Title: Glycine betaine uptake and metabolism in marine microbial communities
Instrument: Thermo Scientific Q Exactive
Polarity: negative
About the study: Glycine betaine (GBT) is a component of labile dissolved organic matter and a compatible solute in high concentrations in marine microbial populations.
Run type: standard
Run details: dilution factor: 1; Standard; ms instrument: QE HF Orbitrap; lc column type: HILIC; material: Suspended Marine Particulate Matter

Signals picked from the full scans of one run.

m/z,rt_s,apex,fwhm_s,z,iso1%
61.017,1236,8.4e5,4,-,-
60.983,1240,1.6e6,8,-,-
136.051,1240,8.5e5,6,-,-
94.992,1245,7.3e6,201,-,-
61.001,1245,1.6e6,13,-,-
118.008,1245,9.8e5,65,-,-
60.988,1246,6.7e6,23,-,-
122.035,1249,9.0e5,7,-,-
60.983,1250,1.5e6,7,-,-
60.870,1250,7.6e5,20,-,-
109.040,1253,2.5e6,6,-,-
121.051,1256,7.3e5,8,-,-
61.017,1257,9.4e5,4,-,-
60.967,1257,7.4e5,8,-,-
60.983,1258,1.4e6,7,-,-
61.002,1258,8.5e5,14,-,-
107.035,1261,3.7e6,17,-,-
106.040,1264,8.5e6,17,-,-
109.040,1264,3.9e6,10,1,6
83.024,1264,3.5e6,15,-,-
132.056,1264,2.0e6,26,1,9
91.029,1264,1.9e6,16,-,-
61.000,1264,1.6e6,22,-,-
68.013,1264,1.4e6,16,-,-
145.051,1264,1.4e6,16,-,-
148.051,1264,1.2e6,16,-,-
65.013,1264,1.2e6,15,-,-
92.024,1264,1.1e6,15,-,-
82.029,1264,1.1e6,8,-,-
136.051,1264,1.0e6,17,-,-
163.062,1264,9.3e5,20,-,-
134.035,1264,9.0e5,16,-,-
107.024,1264,7.7e5,9,-,-
120.056,1264,7.7e5,16,-,-
121.051,1264,7.7e5,18,-,-
66.009,1264,6.8e5,7,-,-
107.035,1265,2.8e6,5,-,-
131.035,1265,7.6e5,16,-,-
90.970,1270,9.5e5,12,-,-
120.971,1277,9.9e5,184,-,-
140.965,1278,9.0e5,16,1,18
60.983,1281,1.6e6,9,-,-
180.958,1281,1.5e6,15,1,12
246.930,1282,1.4e6,15,1,14
312.902,1282,8.0e5,13,-,-
83.024,1284,3.1e6,4,-,-
266.929,1284,1.2e6,14,-,-
92.024,1284,9.1e5,4,-,-
200.957,1284,8.9e5,16,-,-
61.001,1285,1.3e6,14,-,-
356.885,1285,1.2e6,10,-,-
372.894,1285,7.5e5,12,-,-
295.406,1286,9.8e5,7,-,-
80.964,1286,9.3e5,314,-,-
60.008,1287,2.4e6,27,-,-
60.983,1287,1.7e6,8,-,-
336.889,1287,8.2e5,11,2,33
122.967,1288,3.3e7,12,-,-
166.957,1288,2.2e7,12,1,3
60.996,1288,7.8e6,67,-,-
356.904,1288,1.1e6,8,-,-
100.984,1289,2.6e7,12,1,1
272.922,1289,5.1e6,10,-,-
96.987,1289,4.4e6,11,-,-
652.789,1289,9.0e5,7,-,-
162.959,1290,1.0e8,11,-,-
228.932,1290,9.9e7,10,1,2
400.868,1290,7.0e7,8,1,5
334.897,1290,6.2e7,9,1,4
294.904,1290,6.2e7,9,1,4
188.939,1290,4.2e7,11,1,2
268.925,1290,3.1e7,9,1,3
347.886,1290,2.7e7,7,-,-
367.882,1290,2.6e7,7,-,-
440.861,1290,2.2e7,8,1,5
506.833,1290,1.4e7,8,1,6
612.797,1290,1.2e7,7,-,-
144.975,1290,1.1e7,8,-,-
80.011,1290,8.5e6,13,-,-
184.967,1290,7.9e6,11,1,3
546.825,1290,6.2e6,7,-,-
824.726,1290,6.0e6,6,-,-
202.952,1290,4.8e6,10,-,-
312.915,1290,4.6e6,8,-,-
484.851,1290,4.3e6,7,-,-
206.950,1290,4.3e6,9,-,-
140.977,1290,4.0e6,10,-,-
718.762,1290,3.0e6,6,-,-
145.983,1290,2.5e6,12,-,-
685.775,1290,1.7e6,5,-,-
738.757,1290,1.2e6,4,-,-
526.827,1290,1.1e6,6,-,-
106.040,1292,7.9e7,3,-,-
107.035,1292,3.0e7,4,-,-
145.051,1292,1.4e7,3,-,-
131.035,1292,1.2e7,4,-,-
132.056,1292,7.9e6,3,-,-
163.062,1292,7.8e6,4,-,-
118.040,1292,7.6e6,4,-,-
120.056,1292,6.7e6,3,-,-
130.040,1292,6.7e6,4,-,-
157.051,1292,5.7e6,4,-,-
133.051,1292,4.9e6,5,-,-
159.067,1292,3.8e6,4,-,-
202.073,1292,3.4e6,4,-,-
189.078,1292,3.3e6,5,-,-
173.083,1292,1.2e6,7,-,-
133.944,1293,9.5e5,4,-,-
